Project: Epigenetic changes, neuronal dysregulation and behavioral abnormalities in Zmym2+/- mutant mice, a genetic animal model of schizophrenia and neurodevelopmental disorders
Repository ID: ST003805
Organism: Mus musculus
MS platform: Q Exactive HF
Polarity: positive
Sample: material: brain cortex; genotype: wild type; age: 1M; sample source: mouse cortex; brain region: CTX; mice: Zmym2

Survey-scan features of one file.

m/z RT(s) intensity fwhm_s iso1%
84.960 701 3.1e5 2 -
123.056 702 3.0e5 1 -
125.987 702 1.3e6 2 -
74.097 702 1.1e6 3 -
114.066 702 1.1e6 2 -
104.071 702 2.8e5 6 -
196.170 703 1.0e6 5 -
158.027 703 5.5e5 3 -
118.065 703 2.9e5 3 -
125.987 703 1.2e6 1 -
84.960 704 3.0e5 3 -
74.097 705 1.0e6 2 -
124.087 705 7.1e5 1 -
123.056 705 3.0e5 3 -
124.087 705 6.9e5 2 -
125.987 706 1.2e6 3 -
231.116 706 6.6e5 25 -
216.086 706 5.6e5 12 -
552.353 706 3.0e5 8 81
74.097 706 1.0e6 2 -
247.167 706 1.0e6 3 -
123.056 706 3.2e5 5 -
118.087 706 9.2e5 2 -
104.071 706 2.6e5 4 -
141.001 707 2.6e5 1 -
196.170 707 9.9e5 3 -
100.076 707 2.1e6 1 -
74.097 707 1.1e6 1 -
114.067 707 9.5e5 4 -
132.077 707 4.3e5 6 -
124.087 708 6.6e5 1 -
118.065 708 2.9e5 2 -
158.027 708 5.4e5 3 -
129.139 709 5.3e5 2 -
196.170 709 9.7e5 2 -
129.139 710 5.4e5 2 -
114.067 711 8.8e5 4 -
141.001 711 2.7e5 7 -
74.097 711 1.1e6 3 -
247.167 711 1.0e6 9 -
100.076 712 2.1e6 4 -
196.170 712 1.0e6 9 -
199.189 712 2.6e5 3 -
74.097 712 1.1e6 2 -
118.087 712 9.6e5 6 -
125.987 712 1.2e6 4 -
124.087 712 7.4e5 4 -
132.077 712 4.1e5 3 -
118.065 712 3.0e5 5 -
74.097 714 1.1e6 2 -
125.987 714 1.2e6 2 -
114.067 714 1.0e6 2 -
158.027 714 5.8e5 6 -
129.139 714 5.4e5 3 -
141.001 714 2.9e5 1 -
118.065 714 2.9e5 3 -
216.086 714 5.7e5 6 -
123.056 715 3.0e5 2 -
124.087 715 6.9e5 2 -
100.076 715 2.1e6 1 -
198.185 716 1.8e6 9 -
123.056 716 3.0e5 4 -
118.065 716 2.9e5 4 -
74.097 716 1.1e6 3 -
158.027 716 5.9e5 2 -
141.001 716 2.8e5 2 -
100.076 716 2.2e6 2 -
125.987 716 1.2e6 4 -
216.085 716 5.6e5 5 -
84.960 716 3.2e5 14 -
100.076 717 2.1e6 3 -
125.987 718 1.2e6 1 -
124.087 718 7.0e5 2 -
74.097 720 1.1e6 3 -
100.076 720 2.0e6 2 -
124.087 720 6.8e5 3 -
74.097 721 1.1e6 2 -
132.077 721 3.8e5 6 -
247.167 721 9.8e5 12 -
118.087 721 9.4e5 6 -
216.085 721 5.7e5 1 -
196.170 722 1.0e6 4 -
118.087 722 8.8e5 1 -
216.086 722 5.3e5 1 -
118.065 722 2.8e5 4 -
100.076 722 2.1e6 2 -
124.087 722 6.7e5 2 -
141.001 722 2.9e5 5 -
123.056 723 3.0e5 4 -
141.001 723 2.8e5 1 -
104.071 723 2.6e5 5 -
132.077 724 5.0e5 3 -
198.185 724 1.9e6 10 13
74.097 724 1.1e6 3 -
84.960 724 3.2e5 5 -
100.076 725 2.2e6 1 -
125.987 725 1.2e6 4 -
158.027 725 6.2e5 8 -
216.086 725 5.5e5 4 -
118.065 725 2.9e5 2 -
141.001 725 2.9e5 3 -
196.170 726 1.0e6 5 -
132.077 727 6.0e5 3 -
100.076 728 2.2e6 5 -
196.170 728 9.6e5 1 -
74.097 728 1.1e6 2 -
84.960 728 2.9e5 2 -
189.160 728 2.6e5 14 -
114.067 729 1.2e6 8 -
196.170 729 9.7e5 1 -
206.055 729 6.7e5 4 -
104.071 729 2.9e5 4 -
198.186 729 1.8e6 1 -
118.065 729 3.1e5 15 -
141.001 729 3.0e5 2 -
216.086 729 6.1e5 4 -
185.129 729 2.7e5 5 20
132.077 729 6.8e5 3 -
124.087 729 6.8e5 4 -
74.097 730 1.2e6 1 -
196.170 730 1.0e6 1 -
129.139 730 4.7e5 4 -
196.170 731 1.0e6 2 -
124.087 732 6.7e5 4 -
129.139 732 4.8e5 5 -
184.069 732 2.6e5 3 -
114.067 732 1.1e6 6 -
247.167 732 9.6e5 9 -
147.169 732 8.1e5 6 -
84.960 732 3.1e5 5 -
141.001 732 2.9e5 6 -
184.078 732 2.8e5 17 -
158.027 732 6.1e5 3 -
216.086 732 5.7e5 3 -
184.076 733 5.3e5 1 -
125.987 733 1.2e6 7 -
100.076 733 2.1e6 1 6
74.097 733 1.1e6 5 -
118.087 733 9.9e5 10 -
196.170 734 1.0e6 2 -
158.027 734 6.1e5 4 -
104.071 734 2.7e5 4 -
198.186 734 1.9e6 8 -
367.139 734 1.6e6 11 -
125.987 734 1.2e6 2 -
167.013 734 6.4e5 3 -
222.029 734 3.0e5 17 7
124.087 735 6.1e5 3 -
186.078 735 3.0e5 22 -
100.076 736 2.2e6 3 -
74.097 736 1.1e6 2 -
114.067 736 9.8e5 1 -
132.077 736 7.7e5 5 -
167.013 736 5.7e5 1 -
147.169 736 8.0e5 2 -
216.086 736 5.8e5 4 -
185.077 737 1.8e6 3 -
206.056 737 9.3e5 5 6
141.001 737 2.7e5 4 -
100.076 737 2.1e6 1 -
84.960 738 3.1e5 9 -
216.085 738 6.2e5 2 -
100.076 739 2.1e6 3 -
118.065 739 2.9e5 4 -
132.077 739 6.7e5 3 -
182.986 739 2.9e5 8 -
247.167 739 9.3e5 11 -
123.056 739 2.8e5 3 -
129.139 740 4.4e5 3 -
198.185 741 1.8e6 3 -
124.087 741 6.4e5 7 -
141.001 741 2.7e5 1 -
123.056 741 2.8e5 1 -
100.076 741 2.1e6 2 -
74.097 742 1.1e6 6 -
118.087 742 9.8e5 5 -
147.169 742 6.8e5 2 -
100.076 742 2.2e6 2 -
198.185 742 1.8e6 4 -
206.055 742 7.6e5 7 -
118.065 742 3.0e5 2 -
125.987 743 1.2e6 3 -
132.077 743 6.2e5 4 -
100.076 743 2.1e6 2 -
182.986 743 2.7e5 2 -
147.169 743 6.6e5 2 -
185.077 744 1.3e6 2 -
196.170 744 1.0e6 7 -
216.086 744 5.8e5 5 -
141.001 745 2.9e5 4 -
132.077 746 5.9e5 3 -
123.056 746 3.2e5 5 -
100.076 746 2.1e6 2 -
216.086 746 5.8e5 2 -
118.065 746 3.0e5 4 -
141.959 746 2.6e5 42 -
100.076 746 2.1e6 1 -
129.139 746 3.9e5 3 -
199.189 746 2.7e5 23 -
158.027 747 6.1e5 3 -
